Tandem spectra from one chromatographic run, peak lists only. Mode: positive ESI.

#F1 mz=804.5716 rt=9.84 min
# ++++ [above 60% of base peak]
117.091; 175.133; 802.886
# +++ [25-60%]
115.075; 157.104; 157.123; 186.123; 233.175; 389.250; 447.292; 505.335; 563.378; 621.420; 679.461; 737.505; 795.542
# ++ [5-25%]
81.032; 87.044; 99.081; 108.084; 215.149; 313.197; 331.208; 371.242; 390.250; 438.289; 445.275; 448.294; 496.327; 503.317; 506.337; 564.382; 622.422; 680.462; 738.511; 796.548

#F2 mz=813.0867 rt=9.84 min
# ++++ [above 60% of base peak]
117.091; 175.133; 389.253; 447.296; 505.335; 563.381; 621.422; 679.459
# +++ [25-60%]
115.074; 157.120; 184.072; 186.123; 233.173; 331.208; 337.107; 622.420; 680.462; 737.503; 738.509; 795.547
# ++ [5-25%]
87.044; 99.079; 215.146; 244.164; 273.188; 313.196; 390.257; 429.282; 448.300; 503.324; 506.341; 561.362; 564.380; 634.578; 652.586; 796.545

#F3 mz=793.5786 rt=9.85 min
# ++++ [above 60% of base peak]
117.091; 175.133
# +++ [25-60%]
87.044; 99.080; 108.086; 115.075; 157.122; 233.174
# ++ [5-25%]
101.059; 137.107; 159.136; 166.127; 173.117; 176.136; 184.073; 186.124; 215.145; 273.190; 291.215; 337.098; 351.226; 380.247; 389.247; 409.270; 438.287; 447.293; 467.306; 496.330; 505.332; 525.346; 525.850; 554.374; 563.379; 612.419; 679.462; 737.502

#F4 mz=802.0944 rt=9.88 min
# ++++ [above 60% of base peak]
117.091; 175.132; 389.249; 447.294; 505.335; 563.376; 621.415
# +++ [25-60%]
99.080; 115.075; 157.106; 157.121; 186.124; 233.174; 313.199; 331.209; 387.234; 506.336; 564.383; 679.463; 737.505; 795.545; 800.538
# ++ [5-25%]
87.044; 108.085; 215.144; 445.276; 448.294; 503.320; 525.350; 561.368; 619.401; 622.426; 677.449; 680.458; 738.506; 796.548

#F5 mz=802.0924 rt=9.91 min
# ++++ [above 60% of base peak]
117.091; 175.133; 447.293; 505.333; 563.377; 800.540
# +++ [25-60%]
99.080; 115.075; 157.122; 186.124; 233.174; 389.251; 621.417; 679.463; 737.501; 795.542
# ++ [5-25%]
87.045; 157.104; 215.145; 291.218; 313.198; 331.208; 387.236; 429.282; 438.288; 445.273; 448.298; 503.318; 506.338; 561.357; 564.376; 619.402; 622.423; 680.462; 738.504; 796.554

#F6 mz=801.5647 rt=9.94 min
# ++++ [above 60% of base peak]
115.075; 117.090; 175.133; 233.175; 389.250; 447.291; 505.334; 563.376; 621.414; 679.461
# +++ [25-60%]
81.031; 87.045; 99.081; 157.121; 186.124; 313.199; 331.208; 438.288; 445.281; 467.308; 496.329; 506.344; 525.352; 564.379; 622.416; 680.468; 737.503; 738.510; 795.540
# ++ [5-25%]
108.086; 157.104; 467.812; 496.833; 554.369; 561.362; 583.395

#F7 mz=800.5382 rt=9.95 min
# ++++ [above 60% of base peak]
800.539
# +++ [25-60%]
117.091
# ++ [5-25%]
87.044; 99.081; 108.086; 115.076; 157.103; 157.122; 175.133; 186.124; 215.144; 233.176; 313.198; 380.244; 389.252; 409.770; 438.290; 438.793; 445.277; 447.289; 448.298; 467.312; 496.330; 505.337; 525.351; 525.854; 554.373; 563.377; 621.422; 622.416; 641.434; 679.461; 680.464; 737.501; 795.548; 796.547

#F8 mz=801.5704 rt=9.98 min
# ++++ [above 60% of base peak]
115.075; 117.091; 157.104; 175.133; 233.175; 389.253; 447.296; 505.337; 554.374; 563.374; 621.417; 679.466; 737.505; 795.547
# +++ [25-60%]
87.045; 99.081; 108.086; 186.125; 215.143; 273.186; 371.240; 380.247; 409.266; 409.772; 438.294; 438.795; 467.308; 467.813; 496.329; 496.834; 503.318; 583.899; 612.417; 738.507; 799.533; 800.036

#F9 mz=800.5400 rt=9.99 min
# ++++ [above 60% of base peak]
800.538
# +++ [25-60%]
117.090; 175.132; 438.290; 447.294
# ++ [5-25%]
108.086; 115.077; 157.106; 157.122; 186.124; 215.150; 233.177; 291.215; 371.243; 380.251; 389.251; 409.269; 409.765; 438.784; 467.306; 467.811; 496.327; 496.829; 505.335; 506.339; 525.349; 525.858; 554.375; 563.378; 583.391; 583.892; 612.414; 621.424; 679.465; 737.494; 795.546

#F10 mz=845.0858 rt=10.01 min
# ++++ [above 60% of base peak]
845.086
# ++ [5-25%]
117.092; 447.292; 505.333; 563.374; 621.416; 679.462; 737.501; 843.580
# + [below 5%]
99.082; 115.075; 157.104; 157.122; 175.132; 186.123; 215.143; 233.179; 273.191; 313.204; 331.209; 337.107; 371.241; 389.249; 390.258; 448.299; 503.331; 506.338; 507.330; 545.363; 564.379; 622.420; 680.461; 738.501; 795.545; 796.555; 803.564

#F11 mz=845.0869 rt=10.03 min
# ++++ [above 60% of base peak]
845.086
# ++ [5-25%]
117.090; 447.293; 505.336; 563.373; 621.418; 679.466; 843.577
# + [below 5%]
81.033; 99.081; 115.075; 157.120; 175.132; 177.119; 186.124; 215.144; 233.174; 244.167; 255.155; 273.185; 313.196; 331.213; 337.106; 371.239; 389.252; 445.273; 448.297; 503.321; 506.336; 564.383; 622.422; 680.462; 737.504; 738.509; 795.545; 796.552

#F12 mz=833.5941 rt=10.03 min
# ++++ [above 60% of base peak]
117.091; 175.133; 447.292; 563.375
# +++ [25-60%]
99.081; 115.074; 157.105; 157.122; 233.174; 389.250; 505.337; 621.418; 679.458; 737.505; 795.538
# ++ [5-25%]
87.045; 118.095; 186.123; 215.162; 244.164; 291.216; 313.197; 331.208; 371.242; 387.235; 390.253; 448.295; 503.319; 506.338; 561.358; 564.380; 619.403; 622.423; 680.473; 738.505; 796.546

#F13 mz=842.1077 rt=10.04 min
# ++++ [above 60% of base peak]
117.091; 175.132; 389.252; 447.291; 505.336; 563.375; 621.423; 737.501
# +++ [25-60%]
99.081; 115.076; 157.104; 157.122; 186.125; 233.174; 331.211; 564.384; 622.418; 679.461; 680.463; 738.508; 795.541
# ++ [5-25%]
137.108; 206.141; 215.146; 244.165; 273.185; 291.217; 313.200; 371.241; 387.236; 445.276; 448.295; 487.317; 503.322; 506.338; 796.554

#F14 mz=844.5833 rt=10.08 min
# ++++ [above 60% of base peak]
844.584
# ++ [5-25%]
447.295; 505.334; 563.378; 621.416
# + [below 5%]
87.044; 99.079; 115.075; 117.091; 157.104; 157.123; 175.132; 186.124; 206.139; 215.145; 233.175; 244.164; 273.188; 313.197; 331.209; 371.242; 389.251; 390.253; 429.287; 448.292; 506.340; 561.370; 564.382; 619.407; 622.425; 679.460; 680.466; 737.502; 738.511; 795.539; 796.548

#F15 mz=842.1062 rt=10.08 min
# ++++ [above 60% of base peak]
117.091; 175.133; 233.173; 389.251; 447.292; 505.333; 563.375; 621.418; 679.460; 737.501
# +++ [25-60%]
115.075; 157.104; 157.122; 186.123; 244.166; 506.340; 564.380; 622.422; 680.466; 738.505; 795.544
# ++ [5-25%]
81.031; 87.043; 99.080; 215.145; 273.184; 291.218; 302.210; 313.199; 331.210; 371.238; 387.236; 448.295; 623.419; 677.442; 796.549

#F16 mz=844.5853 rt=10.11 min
# ++++ [above 60% of base peak]
844.583
# ++ [5-25%]
447.294; 505.332; 563.376; 621.418; 679.461
# + [below 5%]
87.044; 99.080; 115.074; 117.091; 157.105; 157.122; 175.133; 186.124; 206.139; 215.145; 233.177; 244.165; 255.155; 273.187; 313.198; 331.210; 371.239; 389.252; 445.276; 448.295; 503.318; 506.338; 564.385; 622.421; 677.443; 680.459; 737.504; 738.504; 795.544; 796.538

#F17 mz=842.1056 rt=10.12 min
# ++++ [above 60% of base peak]
117.091; 175.133; 389.251; 447.293; 505.335; 563.378; 621.418; 737.502
# +++ [25-60%]
99.080; 115.075; 157.104; 157.123; 186.124; 233.175; 331.208; 564.378; 622.418; 679.461; 680.463; 738.503; 795.544
# ++ [5-25%]
81.031; 87.044; 206.140; 215.145; 244.166; 313.200; 371.240; 390.251; 445.279; 448.291; 503.310; 506.337; 561.356; 562.368; 796.545

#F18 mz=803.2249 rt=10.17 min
# ++++ [above 60% of base peak]
803.223
# ++ [5-25%]
115.075; 117.091; 175.131; 186.125; 233.175; 313.200; 380.244; 389.253; 409.270; 438.285; 447.286; 467.312; 467.811; 496.327; 496.832; 505.327; 525.361; 554.368; 554.874; 563.375; 583.390; 612.412; 621.418; 641.439; 679.461; 737.503; 795.539
# + [below 5%]
99.082; 108.085; 247.832; 273.188; 322.203; 409.775; 438.789; 525.857

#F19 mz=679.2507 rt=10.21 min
# ++++ [above 60% of base peak]
365.136
# +++ [25-60%]
337.105
# ++ [5-25%]
338.107; 366.140
# + [below 5%]
242.285; 243.097; 367.139; 677.460; 677.496

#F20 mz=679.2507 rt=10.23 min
# ++++ [above 60% of base peak]
365.136
# +++ [25-60%]
337.104
# ++ [5-25%]
338.107; 366.138
# + [below 5%]
337.056; 339.108; 367.144; 677.482

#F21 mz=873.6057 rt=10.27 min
# ++++ [above 60% of base peak]
873.605
# ++ [5-25%]
447.293; 505.338; 563.378; 621.420; 679.463; 737.503
# + [below 5%]
87.045; 99.081; 115.076; 117.091; 157.104; 157.123; 175.134; 186.124; 206.139; 215.145; 233.174; 244.166; 273.186; 302.208; 313.200; 331.207; 389.249; 390.256; 448.300; 503.318; 506.340; 561.359; 564.381; 622.424; 680.466; 738.510; 795.543; 796.552; 853.584

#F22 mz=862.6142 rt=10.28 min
# ++++ [above 60% of base peak]
117.091; 157.122; 175.133; 389.254; 447.294; 621.418
# +++ [25-60%]
99.080; 108.086; 115.074; 157.103; 186.124; 233.174; 505.333; 561.361; 563.377; 679.461; 737.501; 795.551; 853.588; 859.088
# ++ [5-25%]
87.046; 291.216; 313.199; 331.209; 371.245; 390.254; 429.282; 503.319; 564.381; 622.419; 680.468; 735.490; 796.545; 858.579; 859.581; 860.088

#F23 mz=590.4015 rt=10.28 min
# ++++ [above 60% of base peak]
590.402
# ++ [5-25%]
447.295
# + [below 5%]
117.092; 155.055; 155.079; 157.123; 174.071; 175.070; 175.131; 186.124; 204.090; 209.031; 232.115; 233.112; 247.046; 249.059; 251.063; 261.132; 331.208; 365.140; 389.249; 409.274; 423.193; 438.290; 438.801; 448.302; 467.318; 481.228; 496.346; 503.320; 505.334; 563.374; 587.548

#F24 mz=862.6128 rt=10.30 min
# ++++ [above 60% of base peak]
117.091; 175.133; 505.332
# +++ [25-60%]
99.081; 115.075; 157.122; 186.123; 233.174; 389.251; 447.293; 563.375; 621.415; 679.459; 737.500; 795.542; 859.081; 859.590
# ++ [5-25%]
81.031; 87.044; 108.086; 159.138; 313.199; 331.209; 445.281; 448.296; 503.322; 506.336; 564.377; 622.420; 677.448; 680.462; 735.489; 738.504; 796.547; 853.590; 860.084

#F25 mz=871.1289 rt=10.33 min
# ++++ [above 60% of base peak]
117.091; 175.133; 389.250; 447.294; 505.334; 563.377; 621.421; 679.457
# +++ [25-60%]
99.080; 115.078; 157.121; 186.123; 215.146; 233.173; 244.168; 331.207; 564.384; 622.421; 737.505; 738.505; 795.545; 853.579
# ++ [5-25%]
87.044; 206.141; 255.153; 273.189; 313.200; 390.252; 429.287; 448.295; 506.342; 619.400; 677.443; 680.459; 796.549; 854.590

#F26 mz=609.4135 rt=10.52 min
# ++++ [above 60% of base peak]
609.415
# ++ [5-25%]
174.071; 203.093; 389.251; 447.291; 505.334; 563.380
# + [below 5%]
99.082; 115.077; 117.090; 155.079; 157.101; 175.070; 204.088; 209.031; 232.114; 233.110; 233.174; 247.049; 249.063; 261.135; 290.153; 313.199; 331.204; 365.149; 380.247; 409.770; 423.185; 438.285; 448.297; 467.316; 481.226; 496.331; 506.333; 597.310

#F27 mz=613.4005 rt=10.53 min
# ++++ [above 60% of base peak]
609.750; 610.086; 610.419
# ++ [5-25%]
117.090; 174.071; 175.069; 191.024; 203.094; 209.032; 211.028; 232.113; 233.113; 247.049; 249.063; 251.057; 261.134; 305.090; 307.105; 309.095; 365.152; 423.185; 447.290; 481.232; 505.332; 506.341; 539.273; 563.377; 597.309; 610.345; 610.758; 611.093; 611.346
# + [below 5%]
155.081; 308.111; 367.147; 482.244

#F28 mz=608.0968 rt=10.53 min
# ++++ [above 60% of base peak]
117.091; 174.071; 203.096; 232.113; 261.135; 389.252; 438.288; 447.293; 505.330; 563.378
# +++ [25-60%]
155.079; 175.067; 175.132; 204.092; 209.034; 233.115; 233.177; 249.062; 290.156; 313.201; 331.214; 365.138; 371.240; 380.244; 409.265; 467.307; 467.809; 481.229; 496.333; 564.380; 605.427

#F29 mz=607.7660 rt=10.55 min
# ++++ [above 60% of base peak]
174.071; 232.113; 313.199; 389.253; 447.295; 505.335; 563.378
# +++ [25-60%]
99.081; 117.089; 154.056; 155.082; 175.132; 203.092; 249.061; 261.137; 331.209; 380.241; 409.272; 429.283; 438.287; 448.301; 467.315; 496.327; 506.339; 539.267; 554.377; 564.388
# ++ [5-25%]
365.150; 438.792; 525.356

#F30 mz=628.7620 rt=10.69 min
# ++++ [above 60% of base peak]
628.762
# ++ [5-25%]
380.247; 389.252; 409.269; 438.292; 447.295; 467.313; 505.338; 563.379; 621.416
# + [below 5%]
115.075; 117.094; 154.058; 155.079; 174.071; 175.069; 175.133; 203.092; 207.014; 209.030; 232.116; 247.048; 249.064; 331.209; 380.742; 445.281; 448.294; 468.317; 496.337; 506.335; 525.359; 525.853; 554.373; 622.422

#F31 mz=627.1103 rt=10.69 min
# ++++ [above 60% of base peak]
389.253; 438.287; 447.291; 467.314; 505.339; 563.378; 621.417; 624.034
# +++ [25-60%]
117.092; 174.072; 175.070; 175.132; 186.121; 203.092; 215.145; 232.112; 249.058; 331.209; 371.241; 380.244; 381.244; 409.265; 503.317; 506.331; 525.350; 525.860; 554.372; 564.387; 622.421
# ++ [5-25%]
99.080; 481.231; 561.359

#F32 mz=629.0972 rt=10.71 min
# ++++ [above 60% of base peak]
629.096
# ++ [5-25%]
174.071; 232.111; 389.250; 409.268; 438.289; 447.293; 505.328; 563.373; 621.421
# + [below 5%]
99.080; 117.091; 175.069; 175.133; 186.123; 203.093; 233.110; 249.062; 261.134; 290.161; 307.106; 313.197; 331.209; 351.226; 380.245; 409.771; 438.787; 445.273; 448.298; 467.312; 496.332; 503.318; 525.353; 539.275; 564.375; 622.428

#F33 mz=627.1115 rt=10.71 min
# ++++ [above 60% of base peak]
174.069; 203.091; 380.248; 389.249; 447.289; 505.333; 563.376; 621.418; 624.036
# +++ [25-60%]
99.080; 117.091; 155.079; 157.122; 175.133; 186.124; 204.090; 232.111; 233.173; 261.136; 313.198; 331.210; 351.226; 371.238; 380.747; 387.235; 409.264; 438.294; 438.793; 467.308; 467.809; 496.322; 525.358; 622.425
# ++ [5-25%]
115.074; 506.341; 554.371

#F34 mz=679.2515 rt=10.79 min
# ++++ [above 60% of base peak]
365.136
# +++ [25-60%]
337.104
# ++ [5-25%]
338.107; 366.140
# + [below 5%]
367.145; 677.461

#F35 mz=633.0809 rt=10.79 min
# ++++ [above 60% of base peak]
629.433; 629.766
# +++ [25-60%]
630.095
# ++ [5-25%]
99.081; 174.072; 175.072; 203.093; 204.094; 209.030; 232.113; 247.045; 249.063; 251.055; 261.136; 262.129; 264.267; 290.156; 305.085; 307.101; 309.102; 313.196; 365.146; 367.141; 389.248; 423.183; 447.289; 481.227; 505.341; 506.330; 539.275; 541.270; 563.376; 597.317; 621.414; 629.093; 630.430

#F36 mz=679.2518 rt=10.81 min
# ++++ [above 60% of base peak]
365.135
# +++ [25-60%]
337.104
# ++ [5-25%]
338.108; 366.140
# + [below 5%]
243.098; 339.113; 367.143; 677.460

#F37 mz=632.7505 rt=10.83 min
# ++++ [above 60% of base peak]
629.430; 629.763
# +++ [25-60%]
629.097
# ++ [5-25%]
174.072; 203.091; 209.031; 232.116; 249.062; 261.138; 307.105; 365.139; 371.242; 423.193; 481.230; 505.331; 539.266; 563.379; 597.314; 621.423; 630.096; 630.442
# + [below 5%]
117.092; 155.079; 175.069; 175.132; 204.089; 207.015; 233.115; 247.047; 289.094; 290.157; 447.293; 541.262; 622.416; 628.756; 629.343

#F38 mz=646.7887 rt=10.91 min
# ++++ [above 60% of base peak]
337.104
# ++ [5-25%]
117.090; 156.985; 157.102; 175.133; 186.120; 203.094; 231.938; 232.106; 233.111; 244.162; 322.198; 331.208; 337.068; 351.233; 371.238; 380.245; 389.248; 409.270; 409.771; 438.286; 438.790; 447.286; 448.294; 467.307; 481.232; 496.335; 503.323; 505.331; 525.349; 563.374; 564.389; 621.419; 622.424

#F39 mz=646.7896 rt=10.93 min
# ++++ [above 60% of base peak]
337.104
# +++ [25-60%]
389.251; 438.292; 447.292; 505.333; 563.371; 621.418
# ++ [5-25%]
115.074; 117.091; 157.117; 174.072; 175.095; 175.134; 186.127; 203.092; 232.112; 331.209; 351.221; 371.242; 380.241; 387.240; 390.256; 409.265; 429.283; 438.794; 467.308; 495.321; 496.329; 496.832; 497.328; 506.334; 525.349; 545.368; 564.385; 619.394; 622.423

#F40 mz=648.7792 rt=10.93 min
# ++++ [above 60% of base peak]
337.105; 648.778
# ++ [5-25%]
117.091; 174.071; 203.092; 338.108; 351.226; 380.245; 389.255; 409.265; 438.287; 447.295; 467.310; 496.331; 505.333; 563.379; 621.421
# + [below 5%]
99.082; 157.105; 175.133; 186.124; 233.174; 261.135; 313.195; 331.214; 371.239; 380.750; 409.765; 423.193; 467.808; 506.342; 525.347; 525.857; 554.876; 564.378; 622.418

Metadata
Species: Homo sapiens
Acquired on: maXis
Preparation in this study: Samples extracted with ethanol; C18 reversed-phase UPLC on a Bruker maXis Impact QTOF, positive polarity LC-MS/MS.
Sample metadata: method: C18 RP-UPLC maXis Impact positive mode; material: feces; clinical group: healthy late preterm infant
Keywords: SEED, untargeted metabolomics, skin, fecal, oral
